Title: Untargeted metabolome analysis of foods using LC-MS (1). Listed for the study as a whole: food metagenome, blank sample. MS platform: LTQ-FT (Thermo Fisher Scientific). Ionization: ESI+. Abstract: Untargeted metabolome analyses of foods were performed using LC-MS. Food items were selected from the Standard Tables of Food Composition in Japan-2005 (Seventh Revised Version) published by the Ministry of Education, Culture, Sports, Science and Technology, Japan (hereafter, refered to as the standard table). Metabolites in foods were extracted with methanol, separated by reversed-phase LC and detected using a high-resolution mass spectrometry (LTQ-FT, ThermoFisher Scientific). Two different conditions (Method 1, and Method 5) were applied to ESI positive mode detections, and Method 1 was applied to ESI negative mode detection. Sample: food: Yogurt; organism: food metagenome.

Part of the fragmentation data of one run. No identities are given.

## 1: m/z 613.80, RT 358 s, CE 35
568.007 100

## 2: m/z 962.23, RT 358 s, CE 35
495.100 19
932.081 100

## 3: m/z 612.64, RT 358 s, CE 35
225.520 78
238.598 100
271.176 49
524.621 31
539.245 76

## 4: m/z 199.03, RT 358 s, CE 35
70.988 14
107.998 13
110.986 75
135.125 15
153.093 20
157.135 20
158.055 100
170.966 72

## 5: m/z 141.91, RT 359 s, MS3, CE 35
97.905 100
113.787 5

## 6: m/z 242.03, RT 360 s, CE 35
97.114 1
178.218 3
196.102 1
200.897 100
224.135 8
233.014 7

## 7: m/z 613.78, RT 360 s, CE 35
270.157 100
455.289 87
487.189 43
540.034 43
541.278 87

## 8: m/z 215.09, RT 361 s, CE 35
71.089 2
93.080 2
151.003 4
169.092 1
179.082 3
197.058 100

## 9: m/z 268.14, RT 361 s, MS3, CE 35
166.069 1
212.065 100
252.166 5

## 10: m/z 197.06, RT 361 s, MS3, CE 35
84.925 10
108.900 12
110.986 11
125.224 6
132.894 19
136.912 13
140.886 11
151.065 29
153.025 6
154.877 2
161.096 11
169.029 87
179.127 100

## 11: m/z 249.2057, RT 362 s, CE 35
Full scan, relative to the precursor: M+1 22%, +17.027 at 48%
100.994 7
117.079 4
147.002 2
158.934 4
161.194 3
172.934 100
174.883 23
177.013 11
195.953 5
202.911 16
207.099 8
207.919 7
220.868 3
230.733 16
236.992 2

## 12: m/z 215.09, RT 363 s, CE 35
67.006 2
137.064 2
141.046 3
166.894 1
168.936 4
179.098 3
180.025 1
186.925 6
188.000 1
197.067 100

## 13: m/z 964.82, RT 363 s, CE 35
584.542 100

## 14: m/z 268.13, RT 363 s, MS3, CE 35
212.059 100
240.212 1
252.085 4

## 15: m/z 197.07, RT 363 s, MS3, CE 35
106.868 6
109.261 13
111.036 13
122.844 5
135.096 18
136.960 4
140.796 3
149.062 11
150.785 13
151.430 9
153.101 8
155.369 4
161.203 27
168.933 69
178.963 100

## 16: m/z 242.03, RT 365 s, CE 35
154.016 4
200.228 13
200.961 100
214.376 5
218.501 3
224.305 2

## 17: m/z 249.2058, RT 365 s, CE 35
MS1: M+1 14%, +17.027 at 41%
100.066 4
117.041 2
159.041 6
172.868 100
175.007 13
181.088 2
188.898 5
206.974 4
207.925 2
231.093 27

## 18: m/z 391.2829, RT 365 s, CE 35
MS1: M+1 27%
148.883 100
150.096 47
166.991 20
167.941 5
260.136 11
260.889 5
278.840 42
279.943 78
302.314 4
316.123 6
319.242 9
339.041 6
346.168 5
348.901 27
350.903 21
375.266 4
377.871 7

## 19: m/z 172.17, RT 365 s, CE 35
70.951 6
88.951 4
125.037 4
126.026 3
130.863 100
142.021 3
144.177 3
148.841 7
154.048 32
154.808 33

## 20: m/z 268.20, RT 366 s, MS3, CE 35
184.240 1
212.052 100
252.125 5

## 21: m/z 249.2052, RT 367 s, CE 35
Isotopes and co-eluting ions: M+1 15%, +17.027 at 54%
100.972 1
114.885 36
116.909 5
158.910 13
172.866 100
174.861 6
204.023 6
205.137 1
207.118 5
231.107 18
232.113 3

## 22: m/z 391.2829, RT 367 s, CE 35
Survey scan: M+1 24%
128.880 10
148.991 100
149.945 67
166.812 81
279.061 29
279.811 11
351.358 9

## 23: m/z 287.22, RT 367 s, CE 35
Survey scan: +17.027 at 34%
110.983 30
186.776 25
214.221 7
225.097 11
226.137 10
241.017 18
258.889 100
269.245 56

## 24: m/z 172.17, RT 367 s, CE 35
89.013 3
112.935 11
125.870 6
130.861 100
132.966 4
143.912 2
148.875 7
150.974 10
152.082 1
153.958 29
154.834 3

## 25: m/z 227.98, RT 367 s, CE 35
111.877 3
182.166 6
186.950 100
199.168 8
204.259 1
209.004 5
211.258 3

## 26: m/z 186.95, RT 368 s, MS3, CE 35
114.789 100

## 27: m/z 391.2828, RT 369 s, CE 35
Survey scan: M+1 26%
150.049 37
168.026 17
257.742 42
279.291 100
279.899 48
350.720 41
351.374 7
357.186 20

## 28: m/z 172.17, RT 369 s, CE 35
112.517 9
128.946 11
130.852 100
144.234 5
153.924 31

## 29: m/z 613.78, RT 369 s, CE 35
547.924 38
594.253 96
604.855 100

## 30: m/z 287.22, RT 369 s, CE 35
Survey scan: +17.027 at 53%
173.144 44
174.840 38
223.046 21
224.964 100
227.922 61
241.207 59
268.943 30

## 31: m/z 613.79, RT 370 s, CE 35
287.156 38
415.360 23
476.285 44
525.404 19
581.206 100
594.512 81
595.723 75
596.892 58

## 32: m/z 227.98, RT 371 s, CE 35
148.159 2
165.040 2
168.152 2
183.186 3
186.951 100
208.993 6
210.047 6

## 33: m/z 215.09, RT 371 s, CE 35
168.973 1
179.086 3
187.069 6
197.089 100

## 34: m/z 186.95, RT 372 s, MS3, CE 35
114.820 12
125.032 11
142.942 100
145.985 72

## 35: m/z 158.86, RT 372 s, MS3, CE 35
96.793 100
113.996 68
114.993 95
128.923 20

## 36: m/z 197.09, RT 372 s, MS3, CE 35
68.946 6
85.074 9
107.143 4
110.913 5
125.116 4
133.107 24
150.996 30
153.069 6
154.955 4
161.168 34
166.889 7
168.990 65
179.036 100

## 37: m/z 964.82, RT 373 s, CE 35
486.181 100
807.653 73
847.416 98

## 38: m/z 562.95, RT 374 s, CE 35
489.910 27
491.905 61
509.966 36
544.175 100
545.067 26

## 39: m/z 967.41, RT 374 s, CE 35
793.666 60
898.009 100

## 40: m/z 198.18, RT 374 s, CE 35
78.966 10
80.916 42
82.935 70
85.995 16
88.085 12
93.054 20
106.071 23
106.968 52
109.909 8
135.070 31
139.025 19
150.999 6
156.151 19
157.059 74
163.085 37
175.197 8
178.143 52
179.998 100
181.144 48

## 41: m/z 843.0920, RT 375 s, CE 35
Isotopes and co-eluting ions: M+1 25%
330.815 48
359.370 100
823.615 35

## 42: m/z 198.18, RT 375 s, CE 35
66.951 9
71.918 8
81.084 20
83.085 40
92.976 4
99.887 7
107.120 3
108.000 5
110.060 6
111.051 12
114.078 22
127.868 5
136.885 8
139.825 4
140.983 17
170.205 6
179.954 100

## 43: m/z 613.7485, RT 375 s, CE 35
486.647 51
568.085 79
596.250 100

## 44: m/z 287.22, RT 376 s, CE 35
174.923 20
187.243 17
189.005 12
197.093 29
211.089 10
222.820 6
246.179 50
247.176 10
258.950 29
269.046 100

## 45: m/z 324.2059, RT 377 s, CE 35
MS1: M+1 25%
150.173 1
185.197 1
241.156 1
268.159 27
269.264 100
296.979 2
306.823 5

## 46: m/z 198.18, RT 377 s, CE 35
78.997 17
82.977 37
86.074 24
93.054 40
95.030 41
96.882 95
100.044 29
111.013 47
121.002 86
122.951 9
125.097 11
128.058 17
136.912 55
139.120 19
151.131 29
156.054 12
156.990 100
169.851 17
174.823 6
177.140 10
179.915 99

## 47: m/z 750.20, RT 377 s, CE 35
374.741 69
734.270 100

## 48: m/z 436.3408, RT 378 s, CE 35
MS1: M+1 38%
253.277 3
279.264 3
346.130 4
391.029 100
391.680 2
394.798 24
407.672 4
408.949 4
419.307 5
427.838 8

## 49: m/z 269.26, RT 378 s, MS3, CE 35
121.075 2
183.438 3
212.113 57
213.155 100
253.041 3

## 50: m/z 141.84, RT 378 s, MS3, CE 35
85.763 1
97.791 100
114.052 3

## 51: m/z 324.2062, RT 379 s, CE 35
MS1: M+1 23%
267.095 3
268.240 28
269.264 100
307.363 3

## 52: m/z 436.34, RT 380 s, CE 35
338.742 8
378.137 3
381.176 17
391.114 100
395.780 9

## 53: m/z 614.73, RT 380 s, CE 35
369.284 66
573.224 100
596.124 31
604.701 26

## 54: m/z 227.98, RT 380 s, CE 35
123.126 2
186.905 100
204.131 3
209.061 6
210.241 9

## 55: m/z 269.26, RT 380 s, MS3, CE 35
197.296 5
212.086 12
213.162 100
221.261 1
253.227 18

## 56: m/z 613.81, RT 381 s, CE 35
455.287 35
567.402 100
573.102 41
587.899 29

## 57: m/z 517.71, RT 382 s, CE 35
471.196 70
476.814 100

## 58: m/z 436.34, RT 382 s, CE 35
340.196 4
364.443 1
390.450 11
391.146 100
419.055 5

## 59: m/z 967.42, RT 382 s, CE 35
949.330 100

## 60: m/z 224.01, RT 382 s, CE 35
118.992 2
149.018 3
149.864 2
154.086 2
179.861 8
181.102 2
182.024 4
183.010 100
189.045 3
193.116 19
200.887 2
205.166 5
206.053 10
207.118 23
222.275 3

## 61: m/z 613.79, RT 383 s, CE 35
485.184 34
497.173 86
506.709 50
551.697 36
577.016 100
585.831 61
601.451 95

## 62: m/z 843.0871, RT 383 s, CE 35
346.120 100

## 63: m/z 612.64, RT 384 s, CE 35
273.768 100
491.851 64
599.652 39
